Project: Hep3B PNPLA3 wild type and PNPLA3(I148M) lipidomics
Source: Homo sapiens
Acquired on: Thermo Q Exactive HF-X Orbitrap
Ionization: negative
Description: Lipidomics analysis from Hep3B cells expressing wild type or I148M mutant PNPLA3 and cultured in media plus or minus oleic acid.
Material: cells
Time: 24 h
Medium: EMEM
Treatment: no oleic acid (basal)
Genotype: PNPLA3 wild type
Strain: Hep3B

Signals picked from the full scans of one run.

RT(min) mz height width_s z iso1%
15.76 481.3324 1.3e5 21 - -
15.76 1738.3388 9.8e4 8 1 112
15.76 647.4662 9.3e4 213 - -
15.76 926.6138 6.1e4 13 - -
15.76 973.6585 5.5e4 9 - -
15.76 214.6701 4.8e4 8 - -
15.76 595.3252 4.7e4 19 - -
15.78 971.6569 1.3e5 15 - -
15.78 874.6686 1.2e5 10 1 49
15.78 1039.6443 8.7e4 7 1 53
15.78 496.4821 8.5e4 121 - -
15.78 795.5899 6.3e4 28 - -
15.78 859.7324 5.8e4 9 - -
15.78 983.6207 4.2e4 8 - -
15.79 1061.6381 2.7e5 14 - -
15.79 769.5714 1.5e5 48 - -
15.79 960.6713 9.0e4 13 1 59
15.79 915.6347 8.0e4 16 1 51
15.79 1191.5952 6.4e4 17 1 91
15.79 829.5911 5.8e4 16 - -
15.79 727.6005 5.1e4 16 - -
15.79 791.6100 4.5e4 7 - -
15.79 315.2541 4.2e4 25 - -
15.81 1123.6089 1.0e5 16 - -
15.81 848.6529 9.5e4 11 1 79
15.81 909.6898 9.4e4 15 - -
15.81 407.1688 8.7e4 42 - -
15.81 727.6489 8.5e4 22 - -
15.81 857.2013 7.9e4 7 - -
15.81 236.1052 7.2e4 33 - -
15.81 1063.6439 6.9e4 7 - -
15.81 567.5371 4.4e4 15 - -
15.81 803.5640 3.9e4 27 - -
15.81 359.0710 3.9e4 6 - -
15.82 649.5141 1.4e5 69 - -
15.82 972.6588 9.4e4 11 - -
15.82 983.8404 8.7e4 7 1 64
15.82 908.5614 8.3e4 6 - -
15.82 1097.8599 8.1e4 17 - -
15.82 1051.8272 5.3e4 6 - -
15.82 818.5899 4.2e4 8 - -
15.84 840.5747 2.8e5 7 1 50
15.84 203.0598 8.9e4 248 - -
15.84 303.9135 4.0e4 17 - -
15.84 824.6612 3.9e4 5 - -
15.84 285.2072 3.8e4 31 - -
15.85 870.6678 2.2e5 6 1 50
15.85 866.5898 1.2e5 14 - -
15.85 816.5815 9.5e4 5 - -
15.85 239.0923 5.3e4 37 - -
15.85 910.6946 3.8e4 6 - -
15.85 269.1315 3.5e4 8 - -
15.87 746.5715 3.1e5 8 1 53
15.87 1353.8616 1.4e5 6 1 56
15.87 1234.7646 1.3e5 6 1 58
15.87 1189.7669 1.0e5 11 1 68
15.87 743.5960 9.6e4 26 - -
15.87 859.6379 6.4e4 11 - -
15.87 500.4388 6.3e4 14 - -
15.87 914.5912 6.1e4 7 - -
15.87 482.3358 5.4e4 8 - -
15.87 1124.6140 5.1e4 13 - -
15.87 474.2861 5.0e4 16 - -
15.87 229.1444 3.8e4 23 - -
15.88 681.5796 2.8e5 5 1 27
15.88 778.5652 1.5e5 8 1 64
15.88 1409.8875 9.3e4 7 1 84
15.88 1467.8542 7.8e4 5 1 101
15.90 654.5602 2.8e5 5 1 50
15.90 738.5868 1.5e5 6 - -
15.90 691.5678 1.5e5 7 - -
15.90 1120.7738 6.3e4 5 - -
15.90 440.4191 6.0e4 22 - -
15.90 297.1622 4.9e4 29 - -
15.90 406.1850 3.6e4 5 - -
15.91 782.6526 2.8e5 5 1 42
15.91 818.6293 1.9e5 8 1 51
15.91 367.2645 6.7e4 8 - -
15.91 716.6186 4.3e4 14 - -
15.91 679.5521 3.6e4 16 - -
15.91 302.8334 3.6e4 5 - -
15.91 271.2281 3.5e4 16 - -
15.93 1198.8045 1.3e5 5 1 69
15.93 678.6045 7.0e4 6 - -
15.93 462.3227 4.7e4 12 - -
15.93 776.6017 3.7e4 7 - -
15.94 870.6221 1.7e5 19 1 54
15.94 868.6452 1.7e5 19 - -
15.94 1222.8052 1.1e5 8 1 96
15.94 1163.7506 6.7e4 14 - -
15.94 692.5737 5.8e4 6 - -
15.94 1644.3360 4.9e4 10 - -
15.94 757.6481 4.6e4 31 - -
15.94 1008.9012 4.0e4 29 - -
15.94 955.6459 3.8e4 28 - -
15.94 761.6393 3.7e4 5 - -
15.96 858.6292 1.1e5 13 - -
15.96 823.6290 3.5e4 9 - -
15.97 916.6032 1.4e5 7 - -
15.97 928.6268 1.1e5 30 - -
15.97 229.1080 4.3e4 16 - -
15.99 869.6470 1.0e5 15 - -
15.99 485.4201 4.8e4 50 - -
15.99 1645.3419 4.3e4 13 - -
15.99 889.6193 4.2e4 7 - -
15.99 917.6963 3.9e4 13 - -
15.99 723.4980 3.8e4 17 - -
15.99 584.5330 3.8e4 22 - -
15.99 607.6037 3.6e4 11 - -
16.00 884.6927 1.4e5 17 1 48
16.00 831.5680 5.8e4 8 - -
16.00 945.6411 5.4e4 20 1 86
16.02 917.6083 7.6e4 7 - -
16.02 929.6301 6.4e4 28 - -
16.02 1103.6107 5.4e4 22 - -
16.02 1097.5941 4.8e4 12 - -
16.02 1165.5816 4.8e4 8 - -
16.02 780.5924 4.1e4 4 - -
16.02 1618.3206 3.8e4 9 - -
16.03 967.6358 2.6e5 14 1 54
16.03 874.6321 2.2e5 7 1 48
16.03 1035.6232 1.2e5 18 1 64
16.03 961.6208 1.0e5 13 1 69
16.03 983.6128 5.9e4 9 - -
16.05 883.6920 2.0e5 19 - -
16.05 1029.6052 7.1e4 12 - -
16.05 821.6317 6.9e4 20 1 55
16.05 954.6425 6.4e4 24 - -
16.05 1171.5972 5.3e4 9 1 51
16.05 934.6555 4.1e4 14 - -
16.05 832.1061 3.9e4 12 - -
16.05 996.6143 3.6e4 21 - -
16.06 640.5895 1.2e5 6 1 50
16.06 783.6155 4.5e4 10 - -
16.06 868.6882 4.4e4 4 - -
16.08 778.6161 1.7e5 6 1 53
16.08 710.6268 1.2e5 5 1 73
16.08 708.5776 8.4e4 11 1 48
16.08 742.5751 4.5e4 12 - -
16.08 1619.3236 4.2e4 8 - -
16.08 714.5415 3.5e4 7 - -
16.09 918.6238 1.4e5 14 1 66
16.09 894.6606 1.4e5 20 1 55
16.09 867.5930 7.5e4 27 - -
16.09 639.5949 7.4e4 12 - -
16.09 359.0710 4.1e4 33 - -
16.09 962.6834 3.9e4 20 - -
16.09 581.1378 3.5e4 40 - -
16.11 1055.7335 3.9e4 11 - -
16.12 936.6715 2.2e5 21 - -
16.12 831.6959 1.2e5 5 - -
16.12 216.8793 8.8e4 38 - -
16.12 786.6025 4.5e4 11 - -
16.12 741.5694 3.7e4 35 - -
16.14 760.6086 3.1e5 5 1 56
16.14 692.6201 2.8e5 5 1 39
16.14 845.6115 2.0e5 33 1 39
16.14 668.5761 1.8e5 6 1 50
16.14 1337.8662 1.5e5 9 1 77
16.14 1004.7250 9.3e4 6 1 57
16.14 224.8801 6.7e4 39 - -
16.14 1373.8442 5.8e4 7 - -
16.14 902.6104 5.8e4 12 1 66
16.14 826.6295 5.0e4 10 - -
16.14 1470.3629 4.3e4 4 1 122
16.14 816.6115 4.0e4 24 - -
16.15 632.5989 1.4e5 6 1 43
16.15 695.5956 1.4e5 5 1 45
16.15 1519.8463 6.7e4 5 1 72
16.15 409.3112 4.3e4 16 - -
16.15 643.4589 4.2e4 22 - -
16.15 474.2861 4.0e4 36 - -
16.15 1538.3535 4.0e4 5 - -
16.15 1540.3512 3.9e4 5 - -
16.15 807.5953 3.5e4 16 - -
16.17 792.5843 1.6e5 7 1 48
16.17 937.6749 1.4e5 20 1 32
16.17 686.5094 5.0e4 11 - -
16.17 230.9860 4.5e4 43 - -
16.18 890.5897 3.2e5 7 1 47
16.18 708.6154 2.8e5 5 1 43
16.18 662.6095 1.4e5 6 1 54
16.18 1150.7829 1.2e5 7 1 69
16.18 958.5760 7.8e4 6 1 54
16.18 808.6682 6.1e4 4 1 68
16.18 723.6263 3.9e4 12 - -
16.18 769.6247 3.5e4 4 - -
16.20 922.6610 2.5e5 6 1 64
16.20 1264.7752 2.0e5 5 1 78
16.20 657.4749 1.2e5 73 - -
16.20 1332.7637 7.3e4 4 1 41
16.20 710.6526 6.0e4 14 - -
16.20 629.4434 6.0e4 137 1 62
16.20 294.9823 3.9e4 37 - -
16.20 660.5945 3.7e4 5 - -
16.21 742.6325 6.9e4 12 1 38
16.21 844.6506 5.4e4 8 - -
16.21 861.5967 4.9e4 31 - -
16.23 831.5891 4.9e4 12 - -
16.24 1206.8106 1.4e5 7 1 79
16.24 752.6027 8.1e4 5 1 46
16.24 684.6153 5.8e4 7 1 45
16.26 764.6033 2.2e5 7 1 52
16.26 696.6162 1.2e5 5 1 47
16.27 778.6385 6.9e4 23 - -
16.27 734.5927 4.5e4 13 - -
16.27 666.6052 4.4e4 5 - -
16.30 987.6339 7.9e4 18 - -
16.30 312.1720 4.6e4 39 - -
16.30 856.6114 3.5e4 20 - -
16.31 942.6443 3.8e4 15 - -
16.33 868.6892 1.8e5 5 1 61
16.33 1123.6090 5.1e4 13 - -
16.33 606.5838 4.4e4 9 - -
16.34 772.6087 3.0e5 5 1 58
16.34 797.6561 2.8e5 12 1 56
16.34 993.6513 2.1e5 17 1 59
16.34 1061.6386 1.2e5 12 1 62
16.34 855.6763 7.9e4 5 - -
16.34 642.5604 6.8e4 9 1 53
16.34 1055.6211 6.4e4 12 - -
16.34 894.6201 6.3e4 11 1 65
16.34 1129.6259 5.2e4 18 1 78
16.34 750.5868 4.9e4 7 - -
16.34 694.5931 4.9e4 6 - -
16.34 971.6559 4.7e4 12 - -
16.34 1197.6130 3.9e4 11 1 66
16.34 1191.5942 3.9e4 8 - -
16.36 778.6194 6.9e4 5 - -
16.36 847.6484 6.2e4 10 1 50
16.38 710.6288 1.3e5 5 1 32
16.38 779.6218 5.7e4 3 - -
16.38 988.6375 4.9e4 20 - -
16.38 748.6172 3.5e4 14 - -
16.39 1102.7233 6.1e4 6 1 59
16.41 780.5926 3.5e4 5 - -
16.42 912.6704 1.3e5 38 - -
16.42 983.8412 1.2e5 6 1 56
16.42 1051.8282 9.8e4 7 1 78
16.42 988.7313 4.8e4 6 1 89
16.44 1221.8215 9.8e4 6 1 89
16.44 1397.8899 4.0e4 5 - -
16.45 850.6335 1.2e5 9 1 53
16.45 940.6828 4.0e4 16 - -
16.47 1134.7868 2.0e5 6 1 67
16.47 1316.7693 1.8e5 6 1 65
16.47 1170.7666 1.3e5 5 1 52
16.47 1264.7522 4.8e4 5 1 103
16.47 271.2282 4.2e4 24 - -
16.48 830.6080 3.2e5 6 1 52
16.48 812.6199 1.7e5 11 - -
16.48 1384.7554 6.1e4 5 1 75
16.48 556.5015 5.4e4 13 - -
16.48 214.4635 5.1e4 6 - -
16.50 1197.7860 4.1e4 4 - -
16.50 285.9087 3.8e4 32 - -
16.50 738.5821 3.7e4 18 - -
16.51 682.5929 4.2e4 5 - -
16.51 457.3887 3.7e4 21 - -
16.53 910.6596 2.7e5 7 1 53
16.53 248.8874 3.6e4 18 - -
16.54 695.5958 9.7e4 6 1 48
16.54 796.6690 7.2e4 7 - -
16.54 792.5816 6.7e4 5 1 59
16.56 874.7003 2.4e5 6 1 50
16.56 668.5764 1.6e5 6 1 51
16.56 632.5987 1.1e5 5 1 31
16.56 939.6812 6.4e4 23 - -
16.56 753.5315 4.4e4 6 - -
16.56 685.5431 4.2e4 5 1 51
16.56 835.6802 3.5e4 17 - -
16.57 898.7001 1.2e5 6 1 50
16.57 711.5596 3.6e4 10 - -
16.59 863.6377 4.3e4 7 - -
16.60 730.5768 1.4e5 6 1 50
16.60 1165.7666 6.2e4 15 1 68
16.62 776.6030 7.8e4 5 - -
16.62 708.6154 6.4e4 5 - -
16.62 737.5804 5.6e4 48 - -
16.64 824.6185 2.7e5 8 1 55
16.64 763.6050 7.4e4 35 - -
16.65 786.6014 1.5e5 12 1 61
16.65 1191.7813 4.5e4 6 - -
16.67 229.9057 5.4e4 48 - -
16.67 674.4852 5.3e4 20 - -
16.68 624.5938 2.4e5 6 1 47
16.68 848.6173 2.0e5 6 1 51
16.68 874.6558 8.9e4 10 1 34
16.68 1397.8882 7.1e4 6 1 124
16.68 582.8810 3.9e4 21 - -
16.70 796.6293 2.5e5 5 1 23
16.70 728.6416 2.5e5 5 1 50
16.70 666.6039 2.2e5 5 - -
16.70 734.5931 9.3e4 6 - -
16.70 242.9946 5.8e4 17 - -
16.71 1340.2406 9.4e4 4 - -
16.71 1330.2109 9.4e4 4 1 85
16.71 654.6052 8.3e4 7 - -
16.71 697.9639 7.5e4 4 - -
16.71 687.3367 7.2e4 4 - -
16.71 790.6032 6.6e4 4 - -
16.71 1333.2172 5.2e4 4 - -
16.71 1210.8058 5.1e4 5 - -
16.71 426.4037 4.3e4 14 - -
16.71 766.7611 4.2e4 4 - -
16.73 778.6598 1.5e5 5 1 31
16.73 1341.2429 1.4e5 5 - -
16.73 214.4591 1.4e5 8 - -
16.73 1086.7303 8.0e4 7 - -
16.73 1194.8102 7.6e4 4 - -
16.73 215.1288 6.0e4 7 - -
16.73 302.8324 4.7e4 8 - -
16.73 314.1123 4.7e4 11 - -
16.73 754.5302 4.4e4 5 - -
16.73 859.6310 3.8e4 21 - -
16.74 981.6507 1.2e5 17 - -
16.74 722.5916 7.4e4 7 - -
16.74 288.9365 6.3e4 160 - -
16.74 302.8289 4.7e4 8 - -
16.74 1117.6243 4.0e4 20 - -
16.76 1049.6379 6.6e4 14 - -
16.76 975.6338 5.3e4 15 - -
16.77 785.6527 1.5e5 15 1 52
16.77 991.9028 1.2e5 7 1 67
16.77 241.9962 1.1e5 120 - -
16.77 858.6261 8.7e4 27 - -
16.77 719.5868 8.5e4 20 - -
16.77 1001.8430 4.8e4 5 1 86
16.79 940.6712 3.0e5 4 1 45
16.79 826.6784 2.5e5 5 1 60
16.79 1059.8914 8.7e4 8 1 83
16.79 1125.8483 8.4e4 6 1 75
16.79 862.6564 7.4e4 4 1 62
16.79 982.6549 6.9e4 17 - -
16.79 782.6117 5.6e4 6 - -
16.79 742.6328 3.5e4 5 - -
16.80 778.6390 4.9e4 18 - -
16.80 732.5921 4.7e4 6 - -
16.80 521.4942 3.6e4 52 - -
16.82 758.6078 1.6e5 7 1 48
16.82 300.0966 1.1e5 104 - -
16.82 348.9543 5.4e4 30 - -
16.82 896.6354 4.7e4 16 - -
16.82 723.5940 4.7e4 7 - -
16.83 950.6903 6.4e4 10 - -
16.85 214.4610 4.6e4 7 - -
16.86 882.7046 2.7e5 5 1 59
16.86 900.6469 8.7e4 5 1 59
16.86 640.5806 7.3e4 5 - -
16.86 275.0765 4.3e4 41 - -
16.88 764.5882 6.5e4 4 - -
16.88 752.6420 5.6e4 5 - -
16.88 951.6936 4.4e4 5 - -
16.89 809.6400 8.9e4 8 1 50
16.89 741.6523 8.2e4 7 1 55
16.89 850.6329 8.0e4 18 1 60
16.89 831.5960 4.7e4 11 - -
16.89 306.9193 3.5e4 14 - -
16.91 708.6083 5.8e4 6 - -
16.91 249.0330 4.0e4 15 - -
16.91 698.6311 3.7e4 10 - -
16.92 786.6261 3.0e5 6 1 48
16.94 706.5805 3.9e4 18 - -
16.96 1083.7639 1.3e5 11 1 60
16.96 824.6189 1.1e5 7 - -
16.97 1057.7489 1.1e5 13 1 81
16.97 894.6202 8.1e4 10 1 78
16.97 764.6062 4.7e4 9 1 51
16.97 796.6308 4.0e4 10 - -
16.98 680.6203 1.8e5 5 1 49
16.98 1194.8101 1.4e5 5 1 76
16.98 728.6422 4.1e4 9 - -
17.00 706.6363 2.9e5 5 1 50
17.00 774.6237 2.7e5 5 1 58
17.00 748.6083 2.1e5 5 1 47
17.00 839.6193 6.2e4 16 - -
17.00 936.6717 4.5e4 21 - -
17.00 696.6120 4.3e4 8 - -
17.00 697.6141 4.2e4 6 - -
17.00 213.9106 4.2e4 17 - -
17.00 723.6269 3.6e4 7 - -
17.00 873.7000 3.6e4 6 - -
17.00 844.6465 3.5e4 14 - -
17.02 621.6009 7.1e4 5 - -
17.03 300.9754 7.0e4 36 - -
17.03 368.9617 6.5e4 46 - -
17.03 296.8932 3.6e4 26 - -
17.05 843.5932 1.5e5 33 - -
17.05 942.6213 1.3e5 6 1 57
17.05 520.9102 1.0e5 46 - -
17.05 1010.6093 4.1e4 4 - -
17.06 248.9725 1.4e5 51 - -
17.06 781.6076 7.8e4 50 - -
17.06 840.6213 4.8e4 19 1 82
17.08 847.6630 2.3e5 5 1 79
17.08 873.6787 2.2e5 5 1 57
17.08 992.6639 1.9e5 6 1 56
17.08 970.6673 1.2e5 7 1 77
17.08 452.9230 9.2e4 47 - -
17.08 685.5065 7.8e4 134 - -
